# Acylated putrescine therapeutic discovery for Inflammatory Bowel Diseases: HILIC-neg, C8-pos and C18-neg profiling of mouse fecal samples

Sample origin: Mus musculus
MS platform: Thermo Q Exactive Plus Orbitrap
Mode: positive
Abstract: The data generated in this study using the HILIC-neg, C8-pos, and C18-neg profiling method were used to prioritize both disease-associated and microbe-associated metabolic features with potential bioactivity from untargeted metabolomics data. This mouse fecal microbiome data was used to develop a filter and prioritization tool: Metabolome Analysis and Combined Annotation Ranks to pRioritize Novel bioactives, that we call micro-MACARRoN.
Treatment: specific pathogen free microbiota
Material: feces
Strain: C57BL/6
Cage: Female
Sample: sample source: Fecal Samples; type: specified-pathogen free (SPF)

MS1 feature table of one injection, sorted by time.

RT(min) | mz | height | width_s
6.14 | 753.045 | 3.0e5 | 6
6.15 | 393.298 | 1.2e6 | 4
6.15 | 402.358 | 6.0e5 | 5
6.16 | 682.448 | 3.6e5 | 4
6.16 | 411.362 | 3.2e5 | 5
6.17 | 468.357 | 1.7e6 | 4
6.17 | 464.410 | 1.1e6 | 5
6.17 | 451.355 | 3.1e5 | 5
6.17 | 485.339 | 1.2e6 | 4
6.17 | 446.375 | 1.1e6 | 5
6.17 | 752.544 | 3.5e5 | 7
6.18 | 324.326 | 3.8e5 | 4
6.18 | 445.368 | 4.2e5 | 6
6.18 | 644.792 | 4.2e5 | 6
6.20 | 644.458 | 3.3e5 | 5
6.20 | 395.313 | 1.5e6 | 4
6.20 | 351.287 | 3.4e5 | 6
6.21 | 415.357 | 1.8e6 | 5
6.21 | 441.336 | 1.0e6 | 4
6.21 | 472.379 | 6.7e5 | 4
6.21 | 373.331 | 6.0e5 | 4
6.21 | 484.473 | 4.1e5 | 5
6.22 | 437.339 | 7.9e5 | 5
6.22 | 615.107 | 4.9e5 | 7
6.22 | 629.783 | 4.2e5 | 6
6.23 | 296.220 | 7.4e5 | 17
6.23 | 425.305 | 9.7e5 | 5
6.23 | 600.431 | 4.7e5 | 7
6.23 | 449.154 | 4.3e5 | 15
6.23 | 447.287 | 4.1e5 | 3
6.26 | 447.383 | 1.0e6 | 7
6.26 | 555.368 | 4.0e5 | 4
6.26 | 571.081 | 3.9e5 | 6
6.26 | 238.067 | 3.9e5 | 29
6.26 | 487.376 | 3.1e5 | 5
6.27 | 585.756 | 4.7e5 | 7
6.27 | 237.075 | 9.1e5 | 29
6.27 | 629.402 | 3.1e5 | 4
6.28 | 399.362 | 1.0e6 | 4
6.28 | 266.172 | 9.3e5 | 6
6.28 | 434.399 | 6.3e5 | 4
6.28 | 383.247 | 5.9e5 | 5
6.28 | 407.293 | 3.9e5 | 5
6.29 | 354.270 | 1.1e6 | 28
6.29 | 327.309 | 5.2e5 | 4
6.29 | 426.381 | 3.5e5 | 5
6.29 | 329.242 | 1.5e6 | 3
6.29 | 629.479 | 7.5e5 | 4
6.30 | 607.497 | 1.1e6 | 3
6.30 | 263.237 | 5.9e5 | 5
6.30 | 355.252 | 4.5e5 | 5
6.30 | 556.405 | 4.2e5 | 7
6.30 | 256.227 | 3.6e5 | 5
6.30 | 597.450 | 3.2e5 | 4
6.30 | 425.378 | 1.1e6 | 5
6.30 | 306.277 | 9.5e5 | 18
6.30 | 285.298 | 9.5e5 | 506
6.30 | 352.321 | 4.8e5 | 22
6.30 | 331.261 | 4.5e5 | 5
6.30 | 369.231 | 3.2e5 | 5
6.30 | 530.457 | 3.0e5 | 4
6.31 | 323.226 | 9.7e5 | 5
6.31 | 391.213 | 9.2e5 | 5
6.31 | 723.541 | 4.9e5 | 10
6.31 | 278.245 | 4.2e5 | 10
6.31 | 402.338 | 3.6e5 | 5
6.31 | 405.229 | 3.4e5 | 5
6.31 | 443.388 | 3.3e5 | 4
6.31 | 330.246 | 3.1e5 | 3
6.31 | 541.730 | 3.6e5 | 8
6.32 | 639.798 | 3.3e5 | 7
6.33 | 343.321 | 1.1e6 | 4
6.33 | 337.307 | 6.5e5 | 4
6.33 | 444.382 | 4.7e5 | 6
6.33 | 360.347 | 3.7e5 | 3
6.33 | 566.441 | 3.1e5 | 5
6.34 | 625.124 | 3.1e5 | 7
6.35 | 366.306 | 1.0e6 | 4
6.35 | 571.397 | 4.1e5 | 5
6.35 | 678.815 | 3.0e5 | 6
6.35 | 376.378 | 6.3e5 | 4
6.35 | 711.647 | 3.9e5 | 3
6.35 | 610.448 | 3.0e5 | 6
6.36 | 580.400 | 7.2e5 | 4
6.37 | 383.367 | 5.7e5 | 5
6.37 | 383.292 | 4.5e5 | 4
6.37 | 649.464 | 3.6e5 | 8
6.38 | 664.139 | 3.6e5 | 6
6.38 | 446.399 | 7.1e5 | 4
6.38 | 334.308 | 6.9e5 | 5
6.38 | 411.362 | 5.8e5 | 4
6.38 | 465.370 | 5.8e5 | 6
6.38 | 460.415 | 3.8e5 | 5
6.39 | 649.130 | 3.9e5 | 7
6.40 | 635.123 | 3.6e5 | 7
6.40 | 663.805 | 3.2e5 | 7
6.41 | 634.454 | 4.2e5 | 8
6.42 | 619.778 | 4.0e5 | 8
6.43 | 449.154 | 4.4e5 | 9
6.43 | 585.431 | 5.5e5 | 5
